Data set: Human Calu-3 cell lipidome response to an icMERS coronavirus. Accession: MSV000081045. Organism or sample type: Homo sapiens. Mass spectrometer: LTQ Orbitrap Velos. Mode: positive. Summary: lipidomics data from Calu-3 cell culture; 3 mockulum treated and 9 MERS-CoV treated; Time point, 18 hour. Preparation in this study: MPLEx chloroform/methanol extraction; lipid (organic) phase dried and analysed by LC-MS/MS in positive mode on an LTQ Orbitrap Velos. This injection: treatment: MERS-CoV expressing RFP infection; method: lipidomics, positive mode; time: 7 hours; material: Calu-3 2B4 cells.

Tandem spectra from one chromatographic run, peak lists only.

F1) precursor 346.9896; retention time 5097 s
330.2096|0.077 329.2574|1.000 319.3902|0.131 316.7779|0.078 315.3025|0.071 305.2900|0.099 303.2276|0.128 302.1976|0.107 301.1545|0.179 291.1103|0.085 289.1760|0.078 287.1282|0.161 285.0982|0.069 274.1683|0.078 264.7402|0.236 262.1123|0.101 227.1508|0.086 221.0764|0.054 210.1937|0.056 202.0158|0.060 189.0931|0.077 187.0471|0.155 165.0961|0.065 163.1167|0.136 151.1669|0.082 137.1186|0.060 129.0218|0.073 104.9316|0.061

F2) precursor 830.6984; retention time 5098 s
813.4682|0.134 812.5659|0.237 795.3524|0.050 794.5695|0.065 788.9431|0.046 772.8864|0.079 771.6451|0.114 770.7847|0.085 745.5848|0.056 741.7591|0.049 689.7869|0.134 636.5277|0.061 183.9507|1.000

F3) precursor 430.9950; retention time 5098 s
407.4430|0.044 343.0119|0.069 320.9187|0.076 312.2994|0.057 311.2933|0.155 210.9505|0.233 208.9530|0.446 193.9298|0.044 192.1903|0.041 104.9918|0.311 98.9837|1.000

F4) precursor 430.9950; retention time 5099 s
414.3217|0.067 413.3263|0.342 373.1617|0.125 371.0832|0.180 370.3629|0.072 361.1369|0.054 357.3055|0.085 349.0463|0.248 342.9800|0.159 321.9684|0.072 320.9638|1.000 318.8987|0.540 271.1988|0.044 255.0552|0.044 236.9664|0.098 210.9232|0.043 208.9717|0.047 104.9182|0.069

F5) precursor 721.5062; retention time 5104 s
705.6547|0.168 704.6553|0.337 703.6676|0.773 702.7285|0.338 691.5623|0.328 685.2400|0.148 663.0918|0.178 661.6037|1.000 653.9564|0.171 647.7058|0.161 640.1703|0.164 637.3502|0.190 633.5506|0.161 595.6443|0.156 591.4935|0.179 555.8889|0.185 549.5130|0.129 519.4683|0.153 498.4641|0.145 478.4837|0.171 477.4507|0.138 469.4538|0.243 442.3641|0.184 433.4202|0.180 398.3159|0.195 390.3345|0.124 379.3671|0.218 184.0547|0.591

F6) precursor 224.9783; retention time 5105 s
208.1429|0.143 207.1210|1.000 197.2002|0.116 189.1665|0.082 183.9143|0.097 183.0646|0.186 182.1562|0.042 179.0645|0.219 168.0206|0.052 167.0602|0.043 165.0878|0.176 161.1698|0.048 151.1886|0.083 123.0568|0.084 116.8807|0.049

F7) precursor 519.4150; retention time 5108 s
511.0421|0.132 502.4264|0.140 501.5503|1.000 489.4413|0.079 483.5571|0.075 477.5508|0.054 461.3341|0.151 460.0620|0.135 459.3976|0.249 457.4898|0.063 445.3745|0.177 437.2502|0.063 435.1398|0.078 419.2474|0.068 418.1547|0.050 417.3250|0.074 404.4025|0.046 389.3929|0.058 360.8694|0.056 325.1727|0.044 320.3532|0.045 269.1666|0.046 255.1271|0.075 183.1033|0.047

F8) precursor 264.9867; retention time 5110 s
264.9866|0.805 247.2424|0.052 224.9787|0.259 223.9779|0.786 222.9766|1.000 221.9925|0.058

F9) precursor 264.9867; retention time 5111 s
247.1770|1.000 229.2155|0.062 207.1964|0.044 205.1442|0.071 191.2090|0.057 165.0774|0.045 163.1667|0.045 151.1132|0.081 149.0697|0.080 137.1273|0.044 135.0439|0.061 123.0647|0.043 111.0586|0.053 109.1329|0.050 95.0992|0.069 81.0707|0.046

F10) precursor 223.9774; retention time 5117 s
207.1028|0.383 206.1564|0.498 196.9582|0.061 196.1833|0.077 194.0138|0.065 189.0180|0.052 188.1386|0.119 182.9190|0.288 181.8496|0.457 180.1307|0.073 179.2324|0.221 178.0458|0.147 167.0856|0.064 165.1786|0.117 163.9545|1.000 150.0688|0.084 148.8753|0.043 148.0853|0.210 146.9908|0.054 146.0844|0.051 140.9543|0.103 138.0621|0.142 137.1315|0.048 134.9966|0.079 124.0989|0.368 116.0215|0.179 111.0005|0.087 110.0421|0.201

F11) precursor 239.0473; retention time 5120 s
221.2005|0.041 197.0405|0.668 196.0391|0.300 195.0361|0.055 182.1539|0.127 180.9949|0.432 180.0107|0.062 179.0267|1.000 162.0003|0.324 156.0108|0.059 138.0003|0.601 117.9711|0.094 116.9678|0.229

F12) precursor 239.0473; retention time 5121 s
222.1096|0.086 221.1084|0.409 203.0235|0.043 196.9771|0.406 196.0002|0.146 193.1528|0.074 181.0135|0.098 178.9568|1.000 178.1606|0.043 133.0685|0.066 89.0422|0.052

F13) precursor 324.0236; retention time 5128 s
307.1511|0.324 306.2306|0.731 305.2318|0.112 289.2349|0.050 288.2634|0.079 283.9838|0.042 283.0698|0.074 282.2260|0.082 281.1657|0.076 280.1137|0.053 267.0619|0.090 266.0751|0.312 264.9556|1.000 264.0804|0.787 263.1624|0.068 260.9995|0.041 249.1696|0.052 242.9942|0.040 239.0939|0.076 235.1530|0.067 223.1451|0.042 181.0270|0.060 178.0435|0.045 155.1057|0.073

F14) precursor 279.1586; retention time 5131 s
263.2696|0.158 262.2486|0.244 261.2563|0.795 251.2900|0.191 243.2220|0.144 238.1802|0.066 237.1981|0.189 235.2690|0.111 233.1600|0.055 223.0034|0.065 221.2282|0.141 220.1734|0.106 219.1225|0.292 207.0353|0.069 205.0246|1.000 203.9843|0.099 194.8687|0.060 193.2344|0.045 191.2255|0.065 181.0361|0.046 179.1620|0.074 172.1000|0.185 166.9577|0.429 165.1894|0.044 151.1418|0.057 149.0477|0.366 134.9225|0.049 121.1186|0.055

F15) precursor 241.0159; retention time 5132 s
224.2695|0.052 223.1840|0.345 205.2594|0.090 199.1474|0.070 182.9746|0.090 181.9990|0.601 180.9950|1.000

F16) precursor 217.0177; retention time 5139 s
200.0213|0.111 199.0281|0.702 189.1735|0.066 173.0484|0.666 170.9303|0.049 158.9170|0.139 157.9641|0.147 156.9938|1.000 156.0351|0.099 155.0480|0.662 147.0122|0.050 142.0858|0.045 135.0182|0.077 130.0377|0.093 114.9684|0.084

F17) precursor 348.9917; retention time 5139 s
288.9819|1.000 272.2755|0.465 257.2369|0.471 257.1812|0.452 221.8401|0.397 207.1882|0.391 138.8623|0.392

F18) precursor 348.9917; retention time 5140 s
332.2620|0.129 331.3014|1.000 330.6524|0.146 327.1055|0.046 322.1718|0.057 321.3337|0.085 307.0044|0.089 303.2947|0.248 291.0392|0.084 289.1113|0.255 275.2951|0.095 267.1297|0.105 265.0228|0.065 263.2498|0.044 261.2160|0.071 251.2646|0.062 246.7949|0.124 235.2122|0.056 233.1757|0.139 225.1286|0.075 208.0421|0.114 195.1674|0.087 177.2100|0.063 167.1955|0.086 165.0578|0.055 152.9665|0.056 149.0418|0.056 97.1034|0.048

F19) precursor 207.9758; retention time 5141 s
191.0474|1.000 190.1824|0.821 178.1939|0.117 167.0223|0.376 166.1340|0.570 165.1293|0.350 164.1091|0.074 163.0963|0.066 152.1148|0.082 151.1634|0.370 150.1048|0.427 148.0939|0.352 138.0702|0.268 137.1148|0.155 124.0572|0.183 115.9838|0.232 110.1146|0.251 108.0745|0.090 69.9951|0.077

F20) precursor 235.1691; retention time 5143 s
219.1048|0.048 218.1618|0.091 217.1891|0.338 207.2088|0.055 194.0155|0.111 192.9981|1.000 189.0958|0.054 179.1426|0.216 177.1584|0.045 174.9980|0.096 172.1443|0.073 135.0524|0.046 109.0587|0.068

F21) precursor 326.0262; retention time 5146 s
309.2016|0.149 308.2419|0.448 284.1171|0.061 268.1006|0.067 266.9932|0.528 265.9746|1.000 265.1541|0.061 264.1654|0.054 263.1223|0.047 251.1387|0.059 183.1489|0.077

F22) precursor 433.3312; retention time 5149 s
397.3392|0.045 210.9495|0.071 208.9526|0.070 186.9941|0.056 149.0231|0.336 109.1010|0.047 104.9922|0.084 98.9837|1.000

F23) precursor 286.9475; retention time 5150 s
177.0673|0.323 104.9919|1.000

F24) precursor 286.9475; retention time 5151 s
270.1484|0.293 269.2107|0.654 268.1606|0.173 259.2128|0.063 246.1057|0.055 245.0741|0.085 243.9468|0.042 243.0838|0.114 241.2772|0.067 231.1468|0.042 229.0465|0.267 228.1357|0.149 227.0950|0.355 224.9482|0.047 213.2098|0.083 212.1648|0.076 207.1461|0.142 205.0240|0.400 199.1850|0.065 189.0541|0.054 177.0451|0.301 163.1918|0.040 161.0351|0.061 157.1380|0.057 155.0894|0.047 139.0724|0.103 123.0402|0.045 104.9657|1.000

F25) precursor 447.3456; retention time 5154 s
429.3358|0.053 307.1876|0.293 289.1055|1.000 148.9201|0.072 141.0316|0.747 99.0380|0.192 85.0426|0.198

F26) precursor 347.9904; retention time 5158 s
331.3371|0.375 330.2411|1.000 314.3289|0.086 312.9405|0.114 309.9626|0.077 306.9550|0.138 305.1523|0.080 304.1151|0.083 302.2787|0.077 293.0835|0.144 290.1506|0.200 289.2653|0.141 288.2393|0.247 266.2590|0.088 263.1058|0.301 261.0085|0.129 260.2515|0.317 259.2670|0.095 235.9983|0.063 228.0045|0.069 201.0685|0.097 187.1737|0.080 179.0713|0.110 164.0809|0.098 163.1031|0.086 157.1489|0.120 132.9993|0.145 107.9704|0.070

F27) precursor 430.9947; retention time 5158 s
312.2996|0.057 311.2932|0.222 210.9505|0.075 208.9529|0.175 104.9917|0.185 98.9837|1.000

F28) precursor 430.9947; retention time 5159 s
414.3751|0.112 413.3917|0.378 373.2036|0.117 371.2276|0.140 349.0458|0.230 343.2078|0.137 321.9585|0.052 320.9508|1.000 318.9088|0.446 312.3632|0.081 311.3853|0.175 237.1235|0.078 211.1041|0.072 208.9241|0.099

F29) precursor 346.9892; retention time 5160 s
329.2963|1.000 323.7190|0.065 311.1651|0.087 305.1598|0.173 301.2442|0.052 290.7201|0.089 289.0988|0.139 288.2736|0.060 287.0871|0.127 279.8804|0.099 273.1926|0.101 263.1795|0.168 262.1717|0.088 259.1609|0.089 245.2134|0.061 233.0127|0.104 219.0893|0.075 218.1927|0.064 215.1324|0.107 209.0953|0.155 207.1891|0.058 193.1171|0.081 192.1133|0.121 187.0695|0.115 181.0855|0.063 176.9199|0.063 151.0567|0.089 139.0252|0.046

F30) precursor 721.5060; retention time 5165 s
712.1103|0.158 706.1058|0.072 704.5388|0.334 703.6484|1.000 702.0583|0.074 690.4630|0.085 685.9171|0.128 679.5195|0.144 663.5765|0.248 662.4194|0.136 661.6122|0.262 650.2211|0.077 647.5428|0.089 637.1671|0.213 635.6194|0.157 622.7085|0.088 604.2878|0.104 581.1648|0.164 547.6402|0.148 537.5981|0.118 510.3040|0.114 483.4453|0.091 415.0690|0.077 407.3383|0.146 379.3503|0.076 375.2164|0.079 275.1895|0.073 184.0177|0.389

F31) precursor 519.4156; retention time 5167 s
513.5047|0.058 511.0662|0.207 502.5269|0.216 501.4460|1.000 489.4297|0.053 483.5277|0.114 477.4985|0.066 475.3756|0.074 462.1541|0.059 461.2215|0.191 460.2359|0.098 459.4522|0.257 458.7212|0.053 447.5193|0.052 445.3167|0.059 437.1304|0.075 435.1505|0.043 433.9236|0.066 415.9294|0.061 399.3812|0.062 387.1720|0.046 379.1749|0.053 375.1555|0.050 355.8472|0.058 355.1089|0.057 254.8838|0.068 253.2033|0.051 179.0769|0.048

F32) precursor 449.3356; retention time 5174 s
433.2388|0.108 431.3805|1.000 414.4346|0.077 413.2828|0.049 408.2220|0.048 405.2399|0.088 403.3130|0.151 392.2414|0.080 391.2773|0.165 389.3599|0.322 388.3429|0.066 375.4297|0.044 367.2765|0.045 365.1786|0.113 361.3669|0.052 344.3262|0.043 337.2198|0.083 315.2054|0.050 309.2917|0.180 308.1936|0.088 291.1361|0.304 290.1876|0.301 289.1942|0.109 277.2889|0.068 149.0535|0.047 142.1833|0.253 141.1319|0.196 100.1031|0.044

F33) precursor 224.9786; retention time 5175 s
208.1759|0.222 207.1034|1.000 189.1954|0.117 183.8111|0.104 183.0753|0.195 182.1907|0.058 180.0393|0.057 179.1331|0.272 168.1583|0.108 165.0431|0.201 151.1347|0.059 150.1186|0.050 136.9600|0.051 125.0330|0.078 124.0643|0.069 113.1544|0.050

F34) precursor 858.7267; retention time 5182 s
841.7686|0.116 840.8998|0.172 800.6873|0.069 799.6987|0.069 798.8618|0.073 773.7825|0.101 602.2874|0.091 594.6938|0.045 552.6125|0.045 184.9608|0.077 183.9627|1.000

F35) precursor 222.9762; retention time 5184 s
207.0687|0.141 206.0346|0.089 205.0840|1.000 203.8800|0.070 195.1696|0.103 191.1490|0.046 187.0686|0.106 182.0168|0.162 181.1578|0.160 179.1107|0.070 177.1925|0.188 166.0781|0.043 165.0715|0.228 163.0749|0.144 134.9647|0.048 124.0517|0.045 123.0456|0.101 81.0884|0.061

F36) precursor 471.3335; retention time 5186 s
454.4210|0.531 453.4103|1.000 429.3517|0.105 414.3055|0.129 413.2545|0.732 412.3731|0.266 411.2839|0.805 409.3255|0.104 389.0874|0.334 387.1814|0.164 386.2158|0.144 383.4084|0.183 372.3747|0.102 361.1687|0.118 355.3132|0.125 341.2138|0.121 339.3322|0.228 331.3515|0.174 330.3059|0.193 291.2688|0.208 287.1168|0.110 285.1667|0.108 271.2348|0.283 270.2784|0.179 267.2696|0.120 265.2699|0.103 253.1279|0.115 193.0422|0.116

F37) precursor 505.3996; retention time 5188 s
497.8442|0.040 496.8510|0.402 488.4431|0.305 487.4073|1.000 478.4011|0.045 469.1537|0.124 459.3211|0.048 447.9783|0.042 447.2951|0.159 446.3046|0.080 445.4463|0.339 444.7925|0.072 431.2307|0.095 429.3259|0.054 423.0200|0.057 421.1579|0.092 420.1572|0.099 419.1035|0.040 417.2734|0.165 365.1945|0.048 343.0345|0.048 295.0359|0.050

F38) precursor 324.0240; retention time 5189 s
307.2171|0.218 306.1767|0.906 305.1788|0.153 296.3311|0.051 289.1260|0.071 282.8743|0.054 282.0935|0.074 280.2150|0.090 267.0428|0.063 266.0141|0.346 265.0711|0.854 264.0083|1.000 263.0715|0.052 243.1380|0.118 241.9951|0.089 240.1738|0.052 238.9575|0.120 236.1416|0.097 207.0326|0.047 179.8884|0.096 123.0466|0.050

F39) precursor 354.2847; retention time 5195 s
337.3631|0.429 336.4178|0.400 295.2492|0.083 294.2116|0.077 285.1789|0.053 267.1708|0.095 183.1661|0.043 175.1031|0.583 103.0471|1.000

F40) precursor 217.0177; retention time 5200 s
199.1017|1.000 175.1218|0.081 173.0815|0.566 158.1535|0.147 157.0487|0.679 155.1103|0.410 59.0723|0.059

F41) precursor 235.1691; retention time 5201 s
218.1565|0.085 217.2148|0.519 207.2198|0.071 194.2133|0.055 192.9493|1.000 190.9713|0.048 189.0569|0.125 179.1547|0.098 177.1136|0.051 175.0530|0.084 151.0310|0.048 123.0656|0.047 113.0944|0.047

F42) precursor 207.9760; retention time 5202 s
207.9758|1.000 190.1556|0.016 190.1229|0.019 188.9490|0.011 188.1581|0.008 179.9525|0.010 166.1229|0.011 166.0862|0.027 165.9768|0.010 154.2006|0.011 151.1225|0.016 115.1370|0.012 91.0994|0.009

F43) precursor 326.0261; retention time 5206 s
309.1108|0.123 308.1852|0.316 307.2592|0.052 290.3578|0.052 284.1877|0.076 280.2000|0.063 266.9632|0.531 265.9468|1.000 245.0057|0.103 212.2010|0.056

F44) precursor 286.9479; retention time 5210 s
177.0672|0.486 104.9919|1.000

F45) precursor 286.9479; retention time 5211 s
270.1808|0.102 269.0372|0.319 264.8626|0.041 259.9837|0.073 259.2021|0.062 251.2673|0.077 244.0930|0.076 241.2345|0.052 231.2424|0.057 228.9679|0.149 228.0251|0.045 227.1336|0.225 226.2611|0.074 205.0620|0.166 189.1991|0.056 184.2294|0.056 177.0652|0.058 155.1012|0.042 152.9874|0.043 104.9209|1.000

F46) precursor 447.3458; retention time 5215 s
307.1853|0.306 289.1140|1.000 148.9418|0.049 141.0515|0.721 99.0264|0.145 85.0730|0.185

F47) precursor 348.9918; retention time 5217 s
332.1194|0.106 331.2750|1.000 330.2616|0.094 321.1283|0.107 313.2507|0.154 307.1275|0.067 305.1620|0.176 292.0982|0.076 291.1058|0.142 289.2153|0.186 273.2831|0.090 267.0550|0.191 261.1430|0.070 251.0099|0.076 237.0551|0.058 233.1253|0.160 207.0755|0.079 204.9416|0.082 204.1813|0.058 195.8526|0.048 194.9993|0.074 187.0652|0.070 177.1993|0.086 155.1016|0.054 153.0865|0.060 148.9268|0.062 123.0368|0.129 109.0363|0.075

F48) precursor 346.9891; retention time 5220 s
337.9831|0.140 330.2509|0.192 329.2779|1.000 319.3707|0.139 311.0053|0.399 305.1886|0.219 291.2657|0.078 289.1430|0.408 287.0266|0.316 281.0863|0.074 275.0911|0.128 272.1028|0.070 265.1031|0.207 259.0660|0.111 249.1897|0.084 241.1370|0.077 229.1115|0.129 227.1025|0.140 223.2242|0.100 207.0619|0.101 191.0886|0.123 186.9108|0.132 181.0542|0.085 178.9935|0.181 175.0378|0.076 151.1873|0.070 143.0834|0.091 121.0583|0.088

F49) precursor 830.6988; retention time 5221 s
822.4399|0.105 813.5615|0.094 812.7184|0.283 787.7647|0.048 773.3351|0.053 772.3687|0.074 771.6605|0.064 770.7489|0.163 748.1602|0.067 745.6033|0.043 742.8866|0.055 715.1100|0.074 689.7438|0.266 574.5607|0.059 453.3677|0.059 183.9596|1.000

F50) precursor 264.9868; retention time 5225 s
264.9866|0.871 247.2421|0.052 224.9786|0.255 223.9778|0.783 222.9765|1.000 221.9925|0.058

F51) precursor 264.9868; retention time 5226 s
248.0122|0.050 247.1826|1.000 223.1111|0.072 219.1034|0.062 208.1726|0.040 205.1002|0.072 177.1279|0.044 165.0860|0.052 163.1261|0.068 151.1150|0.058 149.0095|0.089 137.0895|0.040 135.0698|0.058 123.0927|0.040 121.0155|0.044 111.0163|0.065 109.0777|0.054 97.1333|0.045 95.1084|0.050
